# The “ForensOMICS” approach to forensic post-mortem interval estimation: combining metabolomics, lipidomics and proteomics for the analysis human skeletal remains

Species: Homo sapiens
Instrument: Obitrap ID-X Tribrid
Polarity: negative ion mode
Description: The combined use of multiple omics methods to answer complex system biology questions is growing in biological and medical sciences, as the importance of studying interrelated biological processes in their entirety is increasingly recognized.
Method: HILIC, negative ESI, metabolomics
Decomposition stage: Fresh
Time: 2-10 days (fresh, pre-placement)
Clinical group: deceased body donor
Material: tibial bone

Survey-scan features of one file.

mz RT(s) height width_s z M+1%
840.6252 376 8.9e4 31 - -
880.6179 376 6.5e4 33 - -
647.4830 376 5.5e4 8 - -
570.4719 377 5.7e4 6 - -
996.7000 377 1.0e5 41 - -
601.4091 377 7.3e4 5 1 48
946.6671 377 5.9e4 20 - -
482.3314 377 5.5e4 42 - -
797.5751 377 5.2e4 26 - -
765.5497 377 4.9e4 6 - -
753.5853 378 1.8e5 6 1 49
813.6061 378 9.9e4 25 1 68
875.6213 378 8.3e4 24 - -
645.4844 378 1.9e5 7 1 40
971.6900 378 9.8e4 59 - -
873.6053 378 8.3e4 20 - -
819.5929 378 5.0e4 10 - -
650.3670 378 4.8e4 37 - -
786.5267 379 1.3e5 8 1 44
706.5969 379 1.3e5 11 1 42
1021.7138 379 1.0e5 37 1 83
735.5641 379 9.8e4 5 1 53
643.4690 379 7.0e4 9 - -
951.6704 379 6.9e4 39 - -
848.5933 379 6.5e4 12 - -
925.6542 379 5.1e4 63 - -
755.5643 379 4.9e4 6 1 76
973.6954 379 1.8e5 10 1 70
977.6880 379 1.6e5 53 - -
752.5738 379 1.3e5 6 - -
767.5645 379 8.5e4 7 1 58
675.3876 379 8.2e4 179 - -
1019.6979 379 5.9e4 26 - -
696.5682 379 5.1e4 11 1 46
1033.7124 379 5.0e4 35 1 64
833.6480 379 5.0e4 9 - -
854.6008 379 4.7e4 34 - -
823.5899 380 1.5e5 40 1 60
648.3687 380 9.1e4 43 1 53
749.5154 380 8.8e4 5 - -
847.5886 380 8.8e4 10 - -
861.6425 381 1.5e5 8 - -
839.6216 381 1.5e5 32 - -
855.6158 381 1.3e5 10 1 57
952.6734 381 5.7e4 29 - -
761.5149 381 4.9e4 6 - -
727.5344 382 2.5e5 6 1 52
673.5013 382 1.2e5 9 1 44
670.4881 382 1.1e5 10 - -
795.5052 382 8.7e4 6 1 70
1001.6879 382 5.8e4 73 - -
1042.5860 382 5.4e4 4 - -
896.5843 382 4.6e4 4 - -
974.5993 383 1.7e5 5 1 54
793.4907 383 4.4e4 5 1 77
696.5032 383 1.3e5 5 - -
486.4147 383 8.7e4 6 1 37
669.4851 383 8.5e4 6 - -
860.5958 383 5.2e4 10 - -
691.5398 383 4.6e4 5 - -
761.5546 384 1.9e5 6 1 55
596.4873 384 1.1e5 5 1 43
695.5354 384 6.5e4 8 - -
818.5121 384 6.0e4 6 1 45
659.3998 385 2.5e5 132 1 40
849.6056 385 2.0e5 12 1 70
775.5699 385 1.5e5 13 1 51
797.6119 385 1.5e5 14 - -
731.5444 385 9.6e4 10 - -
1019.5111 385 7.1e4 11 - -
773.5541 385 6.5e4 5 1 58
877.6383 385 4.8e4 16 - -
952.5274 385 1.3e5 10 1 27
864.6252 385 6.6e4 24 - -
1173.7562 386 2.0e5 5 1 68
933.6634 386 7.0e4 27 1 80
669.4561 386 5.6e4 7 - -
868.5198 386 5.4e4 8 - -
1003.7042 386 1.4e5 47 1 62
740.5375 386 1.4e5 7 - -
806.5248 386 9.5e4 8 - -
946.5107 386 9.2e4 9 - -
861.5419 386 8.2e4 7 1 38
807.5211 386 8.1e4 9 - -
597.4355 386 4.7e4 13 - -
742.8078 387 1.1e5 3 - -
747.3063 387 7.2e4 7 2 113
536.1973 387 6.3e4 7 - -
753.3748 387 2.4e5 5 - -
741.8173 387 2.3e5 5 - -
783.5952 387 1.5e5 7 - -
837.6062 387 1.1e5 17 1 68
754.3891 387 1.1e5 3 - -
877.6589 387 1.0e5 5 - -
644.3808 387 7.0e4 20 - -
607.4922 387 6.4e4 6 - -
811.5892 387 5.6e4 8 - -
895.4929 387 4.9e4 8 - -
764.5531 388 2.1e5 7 1 47
787.5711 388 1.6e5 8 1 56
561.3931 388 6.8e4 7 1 46
1079.8371 388 5.1e4 8 1 74
798.6151 389 8.1e4 14 - -
903.6543 389 6.3e4 7 - -
908.6488 389 5.1e4 14 - -
439.3523 389 4.9e4 19 - -
704.5809 389 4.8e4 8 - -
885.6476 389 4.7e4 21 - -
867.5153 389 8.5e4 9 - -
831.5241 389 7.2e4 7 - -
945.5071 390 1.7e5 9 - -
821.5740 390 1.0e5 6 1 66
832.5381 390 8.1e4 9 - -
699.5027 390 7.7e4 7 - -
784.5990 390 7.7e4 7 - -
841.6184 390 5.7e4 6 - -
859.6276 390 2.3e5 6 1 57
805.5217 390 1.8e5 9 - -
718.5322 390 9.4e4 7 - -
873.5092 390 7.5e4 10 - -
801.5854 390 6.8e4 9 - -
600.3737 390 6.2e4 96 - -
918.6718 390 4.4e4 24 - -
951.5240 391 2.0e5 10 - -
1013.4939 391 7.3e4 10 1 44
639.4453 391 5.7e4 5 - -
617.3530 391 1.2e5 104 - -
717.5291 392 1.7e5 6 - -
825.6348 392 1.0e5 21 - -
877.5977 392 8.0e4 6 1 63
885.6039 393 2.2e5 6 1 68
844.5285 393 1.5e5 6 1 43
727.5334 393 1.1e5 5 1 47
633.5079 393 8.4e4 6 1 55
853.5936 393 6.0e4 9 1 85
813.5893 393 6.0e4 6 1 63
894.5445 393 5.2e4 6 - -
1116.7535 393 4.5e4 2 - -
790.5888 393 8.7e4 7 - -
737.5561 394 1.0e5 8 1 57
760.5551 394 8.1e4 5 - -
847.5886 394 7.2e4 6 1 59
753.5129 394 7.1e4 7 1 50
1037.7449 394 4.7e4 31 - -
953.5906 394 4.6e4 8 1 84
725.5190 394 2.2e5 6 1 44
781.6097 394 4.5e4 5 - -
999.7279 395 2.3e5 24 1 65
535.4715 395 9.2e4 7 1 43
985.7419 395 8.0e4 18 - -
880.6143 395 5.8e4 13 - -
1027.7533 395 5.5e4 5 - -
815.4862 395 5.0e4 6 - -
841.5663 395 1.8e5 6 1 44
911.6200 395 1.0e5 6 1 69
755.5606 395 9.2e4 8 1 41
671.5002 395 6.2e4 4 1 46
852.5734 396 1.1e5 7 - -
903.6144 396 8.0e4 7 1 71
909.5536 396 5.5e4 6 1 54
451.3774 397 1.4e5 6 1 35
864.6557 397 6.9e4 7 - -
1025.7458 397 1.8e5 19 - -
815.6008 397 1.1e5 9 - -
724.6073 397 6.7e4 6 1 59
613.4220 397 6.0e4 5 - -
1175.9068 397 4.9e4 5 1 70
517.2981 397 4.8e4 21 - -
759.5178 397 4.6e4 9 - -
806.5821 397 4.5e4 17 - -
997.7127 398 2.1e5 34 - -
1011.7589 398 8.9e4 14 - -
853.5785 398 5.1e4 5 - -
779.5293 398 6.4e4 6 - -
799.5725 398 5.5e4 12 - -
1051.7217 398 4.8e4 18 1 77
741.5056 398 4.6e4 6 - -
984.7379 399 2.4e5 22 - -
775.5314 399 1.9e5 7 - -
773.5162 399 1.5e5 5 1 45
985.6948 399 1.5e5 35 - -
1026.7490 399 1.2e5 18 - -
775.9497 399 7.6e4 8 2 88
849.5668 399 7.0e4 5 1 70
640.4419 399 6.0e4 7 1 38
843.5170 399 5.6e4 7 - -
769.6085 399 5.4e4 9 - -
1013.7111 399 4.9e4 11 - -
959.6789 399 1.0e5 46 1 78
873.6664 399 7.8e4 7 1 68
890.6758 399 6.3e4 10 - -
929.6295 399 5.2e4 4 - -
751.5339 400 1.7e5 6 1 39
696.5037 400 8.6e4 6 - -
972.7015 400 7.4e4 16 - -
1021.7554 400 4.7e4 18 - -
653.4615 401 8.8e4 6 1 39
669.4853 401 5.7e4 6 - -
1077.7394 401 5.5e4 12 - -
676.3909 401 5.1e4 16 - -
